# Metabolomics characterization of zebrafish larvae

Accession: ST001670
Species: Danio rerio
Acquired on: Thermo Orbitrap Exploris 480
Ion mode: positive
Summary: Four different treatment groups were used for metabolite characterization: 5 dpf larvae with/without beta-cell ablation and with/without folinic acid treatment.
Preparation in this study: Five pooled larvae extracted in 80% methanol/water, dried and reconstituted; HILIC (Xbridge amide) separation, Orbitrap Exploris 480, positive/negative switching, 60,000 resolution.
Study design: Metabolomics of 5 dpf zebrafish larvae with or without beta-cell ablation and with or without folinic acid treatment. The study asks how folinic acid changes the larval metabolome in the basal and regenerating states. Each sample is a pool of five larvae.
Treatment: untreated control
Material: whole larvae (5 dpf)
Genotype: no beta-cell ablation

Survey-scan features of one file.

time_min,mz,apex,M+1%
7.21,197.078,1.6e5,-
7.21,327.130,1.5e5,-
7.21,304.010,1.5e5,-
7.21,346.090,1.5e5,-
7.21,346.198,1.4e5,-
7.21,457.112,1.4e5,-
7.21,360.126,1.4e5,-
7.21,302.211,1.3e5,-
7.21,833.589,1.0e5,-
7.21,478.157,9.7e4,-
7.21,187.126,8.2e4,-
7.22,347.094,7.2e5,-
7.22,134.056,7.2e5,-
7.22,364.129,6.7e5,-
7.22,458.225,5.6e5,16
7.22,311.124,4.8e5,18
7.22,229.106,3.7e5,-
7.22,233.150,2.9e5,-
7.22,354.169,2.7e5,-
7.22,372.152,2.6e5,-
7.22,302.121,2.4e5,-
7.22,788.367,2.2e5,35
7.22,401.061,2.0e5,-
7.22,377.242,1.6e5,-
7.22,363.126,1.4e5,-
7.22,530.246,1.4e5,-
7.22,523.164,1.4e5,-
7.22,279.101,1.3e5,-
7.22,802.383,1.3e5,-
7.22,367.128,1.3e5,-
7.22,74.024,1.1e5,-
7.22,146.064,1.0e5,-
7.22,241.085,9.5e4,-
7.22,350.102,7.5e4,-
7.22,408.177,7.3e4,-
7.23,679.345,7.7e5,-
7.23,288.142,7.3e5,-
7.23,165.051,4.4e5,-
7.23,305.098,4.2e5,-
7.23,213.123,4.0e5,13
7.23,141.066,3.9e5,-
7.23,678.342,3.7e5,-
7.23,378.205,3.5e5,-
7.23,390.187,3.4e5,-
7.23,461.224,3.0e5,-
7.23,175.108,2.8e5,-
7.23,703.168,2.6e5,-
7.23,318.166,2.3e5,-
7.23,546.277,2.3e5,-
7.23,473.224,2.1e5,-
7.23,344.182,1.8e5,-
7.23,178.059,1.5e5,-
7.23,376.172,1.3e5,-
7.23,501.229,1.1e5,-
7.23,557.150,1.1e5,-
7.23,565.138,9.0e4,-
7.23,377.202,8.3e4,-
7.23,318.123,8.1e4,-
7.23,276.109,7.9e4,-
7.23,273.172,7.7e4,-
7.23,548.816,7.3e4,66
7.24,310.113,4.9e5,-
7.24,138.055,4.1e5,-
7.24,304.137,3.9e5,-
7.24,358.197,3.9e5,14
7.24,551.245,3.7e5,-
7.24,274.175,3.7e5,-
7.24,556.260,3.0e5,33
7.24,274.092,2.6e5,-
7.24,292.125,2.5e5,-
7.24,587.267,1.8e5,-
7.24,292.103,1.6e5,-
7.24,210.062,1.5e5,-
7.24,290.124,1.3e5,-
7.24,375.115,1.1e5,-
7.24,333.116,1.1e5,-
7.24,842.425,1.1e5,-
7.24,604.283,9.9e4,-
7.24,429.234,9.9e4,-
7.24,346.111,9.3e4,-
7.24,287.138,9.2e4,-
7.24,420.162,8.8e4,-
7.24,377.142,8.8e4,-
7.24,303.133,7.4e4,-
7.25,214.163,7.2e5,-
7.25,628.137,6.5e5,-
7.25,362.085,5.9e5,-
7.25,383.122,4.5e5,-
7.25,190.107,3.5e5,-
7.25,362.193,3.1e5,-
7.25,393.137,2.6e5,-
7.25,187.108,2.3e5,-
7.25,195.100,2.0e5,-
7.25,630.071,2.0e5,-
7.25,725.168,1.7e5,-
7.25,398.141,1.7e5,-
7.25,343.198,1.4e5,-
7.25,550.241,1.4e5,-
7.25,168.065,1.2e5,-
7.25,215.103,1.1e5,-
7.25,170.092,1.1e5,-
7.25,146.075,1.1e5,-
7.25,731.182,1.1e5,-
7.25,419.200,9.8e4,-
7.25,645.164,9.2e4,-
7.25,590.267,8.3e4,-
7.25,228.062,7.8e4,-
7.25,464.274,7.7e4,-
7.25,789.163,7.3e4,-
7.26,186.076,7.9e5,10
7.26,173.021,5.2e5,-
7.26,625.116,4.6e5,-
7.26,121.081,4.6e5,-
7.26,174.015,4.4e5,-
7.26,98.984,4.3e5,-
7.26,453.235,3.4e5,-
7.26,414.126,3.3e5,-
7.26,176.031,2.8e5,-
7.26,336.135,2.8e5,-
7.26,723.153,2.8e5,-
7.26,213.111,2.7e5,-
7.26,394.140,2.5e5,-
7.26,627.135,2.4e5,-
7.26,184.027,2.3e5,-
7.26,75.076,2.0e5,-
7.26,245.113,1.9e5,-
7.26,432.085,1.7e5,-
7.26,213.160,1.4e5,-
7.26,415.058,1.4e5,-
7.26,191.042,1.4e5,-
7.26,302.171,1.2e5,-
7.26,144.066,1.1e5,-
7.26,174.149,1.1e5,-
7.26,334.161,9.6e4,-
7.26,499.282,8.5e4,70
7.26,422.123,8.2e4,-
7.28,379.181,4.8e5,-
7.28,276.144,4.1e5,20
7.28,265.085,2.5e5,-
7.28,227.103,2.1e5,-
7.28,335.064,2.1e5,-
7.28,176.113,2.0e5,-
7.28,130.086,2.0e5,-
7.28,532.261,1.6e5,-
7.28,297.108,1.5e5,-
7.28,378.177,1.4e5,-
7.28,272.160,1.3e5,-
7.28,134.118,1.3e5,-
7.28,509.076,1.3e5,-
7.28,284.080,1.2e5,-
7.28,568.138,1.0e5,-
7.28,260.087,9.5e4,-
7.28,391.182,8.5e4,-
7.28,452.232,8.2e4,-
7.28,120.078,8.0e4,-
7.29,261.091,7.5e5,-
7.29,324.059,5.4e5,-
7.29,615.155,5.0e5,27
7.29,227.167,4.7e5,-
7.29,375.187,3.4e5,-
7.29,204.098,2.2e5,-
7.29,303.159,2.2e5,-
7.29,689.300,1.9e5,-
7.29,325.043,1.3e5,-
7.29,427.061,1.2e5,-
7.29,471.149,1.1e5,-
7.29,226.163,8.6e4,-
7.29,592.187,8.0e4,-
7.29,127.050,8.0e4,-
7.29,548.257,7.6e4,-
7.30,299.100,6.5e5,-
7.30,246.145,5.4e5,-
7.30,363.076,5.2e5,-
7.30,343.098,4.5e5,-
7.30,326.208,4.4e5,-
7.30,176.092,3.3e5,-
7.30,262.086,2.5e5,-
7.30,322.107,2.4e5,-
7.30,349.055,2.2e5,-
7.30,269.161,2.0e5,-
7.30,303.092,1.7e5,-
7.30,217.118,1.6e5,-
7.30,248.113,1.6e5,-
7.30,231.097,1.4e5,-
7.30,273.102,1.3e5,-
7.30,398.204,1.2e5,-
7.30,213.054,1.2e5,-
7.30,559.106,1.0e5,-
7.30,164.074,9.6e4,-
7.31,531.149,7.6e5,-
7.31,186.059,6.4e5,-
7.31,327.106,4.5e5,-
7.31,243.080,4.2e5,-
7.31,212.114,4.1e5,-
7.31,194.118,3.3e5,-
7.31,318.105,2.9e5,-
7.31,547.103,2.6e5,-
7.31,174.124,2.3e5,-
7.31,268.104,2.3e5,-
7.31,168.036,2.2e5,-
7.31,641.224,2.1e5,-
7.31,432.209,2.0e5,-
7.31,269.117,2.0e5,-
7.31,330.073,1.8e5,-
7.31,179.048,1.6e5,-
7.31,359.072,1.5e5,-
7.31,361.172,1.4e5,-
7.31,79.024,1.4e5,-
7.31,628.200,1.4e5,-
7.31,80.280,1.3e5,-
7.31,146.051,1.2e5,-
7.31,218.139,1.1e5,-
7.31,362.073,1.0e5,-
7.32,743.187,6.3e5,-
7.32,675.284,3.8e5,33
7.32,730.163,2.3e5,-
7.32,326.108,1.5e5,-
7.32,458.165,1.4e5,-
7.32,233.059,1.3e5,-
7.32,258.153,1.3e5,-
7.32,252.109,8.5e4,-
7.33,149.058,5.5e5,-
7.33,245.161,3.5e5,-
7.33,143.081,3.3e5,-
7.33,90.054,1.9e5,-
7.33,530.145,1.5e5,-
7.33,90.091,1.2e5,-
7.33,274.086,1.2e5,-
7.34,135.060,7.5e5,-
7.34,234.025,6.3e5,-
7.34,216.014,4.9e5,-
7.34,845.150,4.8e5,-
7.34,249.999,4.1e5,-
7.34,175.071,4.0e5,-
7.34,445.061,3.7e5,-
7.34,212.064,2.8e5,-
7.34,576.146,2.5e5,-
7.34,570.132,2.3e5,-
7.34,88.052,2.1e5,-
7.34,720.130,1.0e5,-
7.34,414.140,1.0e5,-
7.35,162.112,2.2e5,-
7.35,122.996,2.1e5,-
7.35,85.028,1.2e5,-
7.35,151.065,9.4e4,-
7.36,475.144,4.0e5,-
7.36,262.129,3.0e5,-
7.36,778.099,1.8e5,-
7.36,131.034,1.3e5,-
7.36,247.166,8.6e4,-
7.38,443.055,8.0e5,-
7.38,194.033,7.5e5,-
7.38,725.219,6.9e5,-
7.38,533.113,5.9e5,-
7.38,469.130,4.8e5,-
7.38,584.090,4.7e5,-
7.38,537.168,3.6e5,-
7.38,276.071,3.4e5,-
7.38,405.068,3.2e5,-
7.38,601.134,2.4e5,-
7.38,267.125,2.3e5,-
7.38,512.176,2.3e5,-
7.38,624.258,2.2e5,-
7.38,194.045,2.2e5,-
7.38,442.053,2.0e5,-
7.38,123.980,1.8e5,-
7.38,246.054,1.8e5,-
7.38,136.051,1.7e5,-
7.38,231.988,1.6e5,-
7.38,226.150,1.4e5,-
7.38,344.058,1.3e5,-
7.38,724.216,1.3e5,-
7.38,187.126,1.3e5,-
7.39,76.038,7.2e5,-
7.39,342.105,6.5e5,-
7.39,182.109,6.4e5,-
7.39,135.088,5.8e5,-
7.39,105.035,5.1e5,-
7.39,818.329,4.5e5,-
7.39,105.037,4.0e5,-
7.39,625.219,3.5e5,-
7.39,285.136,3.3e5,-
7.39,325.128,2.6e5,-
7.39,76.037,2.5e5,-
7.39,135.085,2.5e5,-
7.39,846.641,2.5e5,-
7.39,238.038,1.8e5,-
7.39,258.061,1.5e5,-
7.39,75.787,1.3e5,-
7.39,75.786,1.2e5,-
7.39,239.117,1.1e5,-
7.40,605.286,4.7e5,-
7.40,731.179,4.3e5,-
7.40,300.136,3.4e5,-
7.40,704.258,1.9e5,-
7.40,377.177,1.4e5,-
7.40,179.064,1.3e5,-
7.40,415.030,1.2e5,-
7.41,416.034,6.5e5,-
7.41,705.260,5.5e5,-
7.41,491.199,1.9e5,-
7.41,373.171,1.6e5,-
7.41,369.100,1.5e5,-
7.41,769.317,1.4e5,-
7.41,562.200,1.1e5,-
7.42,247.094,4.0e5,-
7.42,422.037,3.7e5,-
7.42,417.161,3.0e5,-
7.42,346.160,2.8e5,-
7.42,100.112,2.3e5,-
7.42,116.034,2.3e5,-
7.42,228.115,1.9e5,-
7.42,74.024,1.8e5,-
7.42,545.148,1.8e5,-
7.42,480.109,1.8e5,-
7.42,360.140,1.6e5,-
7.42,363.199,1.6e5,-
7.42,227.139,1.2e5,-
7.42,105.074,9.5e4,-
7.42,186.076,9.4e4,-
7.43,487.128,8.0e5,-
7.43,263.087,6.6e5,-
7.43,249.108,5.7e5,-
7.43,719.039,5.6e5,-
7.43,88.039,5.6e5,-
7.43,433.060,4.7e5,-
7.43,139.055,4.5e5,-
7.43,244.137,4.3e5,-
7.43,324.059,4.0e5,-
7.43,268.069,3.3e5,-
7.43,249.072,2.6e5,-
7.43,353.106,2.5e5,-
7.43,335.076,2.4e5,-
7.43,350.120,2.4e5,-
7.43,306.076,2.2e5,-
7.43,144.066,2.0e5,-
7.43,198.027,1.8e5,-
7.43,227.103,1.7e5,-
7.43,109.028,1.7e5,-
7.43,191.066,1.6e5,-
7.43,245.077,1.6e5,-
7.43,174.112,1.6e5,-
7.43,486.126,1.5e5,-
7.43,177.033,1.4e5,-
7.43,340.081,1.4e5,-
7.43,810.142,1.3e5,-
7.43,404.025,1.2e5,-
7.43,254.131,1.0e5,-
7.44,255.134,8.1e5,-
7.44,319.100,7.8e5,-
7.44,276.119,6.8e5,-
7.44,384.129,6.2e5,-
7.44,289.157,6.0e5,-
7.44,416.048,5.8e5,-
7.44,248.088,5.5e5,-
7.44,249.047,5.3e5,-
7.44,186.016,5.3e5,-
7.44,219.005,5.0e5,-
7.44,144.982,4.4e5,-
7.44,444.032,4.4e5,-
7.44,275.160,4.2e5,-
7.44,414.885,4.1e5,-
7.44,219.116,3.7e5,-
7.44,184.044,3.7e5,-
7.44,771.130,3.6e5,-
7.44,237.016,3.5e5,-
7.44,398.203,3.5e5,-
7.44,744.083,3.5e5,-
7.44,512.051,3.4e5,-
7.44,379.084,3.3e5,-
7.44,273.037,3.0e5,-
7.44,357.934,3.0e5,-
7.44,275.935,2.8e5,-
7.44,203.007,2.6e5,-
7.44,495.024,2.5e5,-
7.44,689.157,2.5e5,-
7.44,247.057,2.4e5,-
7.44,336.127,2.4e5,-
7.44,146.980,2.4e5,-
7.44,258.153,2.3e5,-
7.44,300.984,2.3e5,-
7.44,507.027,2.3e5,-
7.44,171.096,2.2e5,-
7.44,191.093,2.1e5,-
7.44,76.908,2.1e5,-
7.44,153.085,2.0e5,-
7.44,694.170,1.9e5,-
7.44,73.791,1.8e5,-
7.44,430.862,1.8e5,-
7.44,516.096,1.5e5,-
7.44,277.968,1.5e5,-
7.44,187.071,1.5e5,-
7.44,286.099,1.4e5,-
7.44,606.085,1.4e5,-
7.44,248.124,1.3e5,-
7.44,177.958,1.3e5,-
7.44,348.082,1.2e5,-
7.44,402.091,1.2e5,-
7.44,252.109,1.1e5,-
7.44,318.096,1.0e5,-
